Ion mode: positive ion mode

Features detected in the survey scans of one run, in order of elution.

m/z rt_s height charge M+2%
874.460 889 5.9e1 1 -
449.240 889 4.5e1 - -
616.375 889 3.9e1 - -
524.489 889 2.5e1 - -
989.463 889 1.8e1 - -
495.439 889 1.7e1 - -
454.194 889 3.6e1 - -
433.216 889 2.0e1 - -
468.244 889 1.9e1 - -
608.569 890 2.9e1 - -
522.473 890 2.7e1 - -
352.167 890 2.3e1 - -
567.521 890 1.4e1 - -
608.580 890 2.3e1 - -
241.877 890 1.8e1 - -
688.624 890 1.4e1 - -
508.464 891 2.8e1 - -
633.374 891 2.2e1 - -
540.517 891 2.1e1 - -
337.249 891 1.5e1 - -
620.559 891 2.5e1 - -
576.511 891 2.3e1 - -
551.491 891 1.6e1 - -
552.515 892 2.8e1 - -
604.529 892 2.8e1 - -
142.994 892 2.7e1 - -
480.418 892 2.7e1 - -
580.166 892 2.2e1 - -
512.481 892 2.1e1 - -
571.427 892 2.1e1 - -
610.581 892 1.6e1 - -
599.369 892 3.6e1 - -
580.548 892 2.7e1 - -
614.528 892 1.7e1 - -
536.157 892 1.7e1 - -
449.235 893 3.2e1 - -
271.089 893 3.2e1 - -
564.503 893 2.8e1 - -
685.075 893 1.9e1 - -
521.458 893 1.4e1 - -
617.374 893 2.8e1 - -
574.501 893 1.8e1 - -
520.461 894 3.0e1 - -
165.990 894 2.7e1 - -
631.543 894 1.7e1 - -
511.482 894 1.5e1 - -
630.547 894 1.9e1 - -
647.382 894 1.7e1 - -
550.506 895 3.0e1 - -
644.556 895 1.7e1 - -
140.994 896 5.6e1 - -
562.489 896 3.0e1 - -
241.883 896 2.2e1 - -
512.496 896 1.7e1 - -
540.508 896 3.0e1 - -
578.165 896 2.0e1 - -
899.464 896 1.9e1 - -
536.160 896 1.5e1 - -
284.902 897 3.5e1 - -
594.557 897 3.4e1 - -
145.957 897 3.3e1 - -
588.490 897 1.9e1 - -
101.011 897 1.7e1 - -
523.461 897 1.7e1 - -
113.018 897 5.9e1 - -
536.482 897 3.6e1 - -
767.389 897 3.2e1 - -
648.602 897 2.4e1 - -
542.179 897 2.3e1 - -
676.612 897 1.7e1 - -
539.155 898 6.6e1 - -
449.242 898 3.4e1 - -
496.459 898 3.2e1 - -
165.989 898 3.1e1 - -
138.979 898 2.9e1 - -
560.482 898 2.4e1 - -
565.508 898 2.1e1 - -
593.538 898 1.5e1 - -
522.473 898 3.2e1 - -
610.587 898 2.7e1 - -
526.505 898 2.3e1 - -
529.235 898 2.3e1 - -
647.374 898 2.0e1 - -
453.765 898 1.9e1 - -
470.432 898 1.8e1 - -
615.363 899 4.9e1 - -
245.872 899 3.7e1 - -
302.971 899 3.7e1 - -
534.461 899 3.5e1 - -
381.207 899 2.8e1 - -
790.448 899 2.3e1 - -
263.229 899 6.1e1 - -
101.078 899 6.0e1 - -
829.445 899 5.3e1 - -
599.374 899 5.0e1 - -
615.355 899 4.5e1 - -
617.372 899 4.5e1 - -
639.349 899 4.2e1 - -
620.574 899 3.6e1 1 -
314.267 899 3.5e1 - -
607.557 899 2.0e1 - -
624.613 899 1.8e1 - -
405.134 899 1.7e1 - -
467.253 900 4.7e1 - -
592.531 900 3.0e1 - -
632.563 900 2.4e1 - -
117.965 900 2.0e1 - -
518.441 900 1.9e1 - -
245.223 900 1.9e1 - -
508.239 900 3.7e1 - -
302.961 900 3.1e1 - -
506.440 900 2.9e1 - -
568.538 900 2.8e1 - -
395.341 900 2.6e1 - -
156.988 900 1.9e1 - -
527.197 900 1.9e1 - -
484.456 900 1.8e1 - -
680.650 900 1.4e1 - -
622.568 901 3.2e1 - -
101.016 901 2.7e1 - -
630.553 901 2.4e1 - -
664.617 901 2.1e1 - -
492.417 901 1.7e1 - -
661.598 901 1.5e1 - -
282.271 901 6.2e1 - -
335.151 901 4.1e1 - -
485.264 901 3.3e1 - -
620.559 901 3.2e1 - -
578.525 901 2.6e1 - -
399.367 901 2.3e1 - -
551.514 901 2.2e1 - -
638.618 901 1.9e1 - -
244.878 901 1.7e1 - -
495.448 901 1.5e1 - -
676.633 901 1.4e1 - -
282.267 902 7.4e1 - -
223.984 902 3.6e1 - -
576.512 902 3.5e1 - -
606.543 902 3.0e1 - -
313.896 902 2.1e1 - -
678.638 902 1.9e1 - -
494.784 902 1.7e1 - -
186.983 902 4.7e1 - -
564.521 902 3.7e1 - -
634.575 902 2.9e1 - -
604.533 902 2.8e1 - -
448.232 902 2.2e1 - -
602.513 902 2.0e1 - -
616.371 903 3.6e1 - -
560.477 903 2.9e1 - -
616.538 903 2.6e1 - -
713.435 903 4.1e1 - -
554.519 903 3.3e1 - -
498.470 903 3.2e1 - -
551.387 903 3.1e1 - -
509.232 903 1.4e1 - -
145.957 904 4.5e1 - -
546.471 904 3.3e1 - -
539.510 904 2.0e1 - -
660.593 904 1.7e1 - -
594.550 904 5.2e1 - -
508.463 904 3.9e1 - -
512.483 904 2.8e1 - -
574.497 904 2.6e1 - -
115.969 905 6.8e1 - -
608.565 905 3.1e1 - -
529.222 905 2.5e1 - -
542.173 905 2.2e1 - -
579.537 905 2.2e1 - -
976.492 905 2.1e1 - -
117.964 905 2.1e1 - -
592.535 905 4.3e1 - -
508.245 905 3.5e1 - -
526.498 905 3.4e1 - -
114.019 905 3.1e1 - -
241.880 905 2.7e1 - -
100.961 905 2.3e1 - -
537.485 905 2.2e1 - -
554.391 906 2.9e1 - -
676.611 906 2.8e1 - -
271.088 906 1.5e1 - -
182.960 906 5.9e1 - -
543.169 906 2.7e1 - -
331.271 906 1.9e1 - -
510.470 907 4.6e1 - -
566.520 907 4.1e1 - -
596.565 907 3.8e1 - -
496.445 907 3.5e1 - -
634.588 907 3.5e1 - -
648.600 907 3.1e1 - -
621.560 907 2.2e1 - -
642.544 907 1.5e1 - -
102.512 907 1.5e1 - -
186.978 907 6.2e1 - -
538.496 907 5.4e1 - -
314.262 907 3.4e1 - -
646.581 907 3.1e1 - -
563.502 907 2.8e1 - -
189.996 907 1.7e1 - -
167.985 907 1.5e1 - -
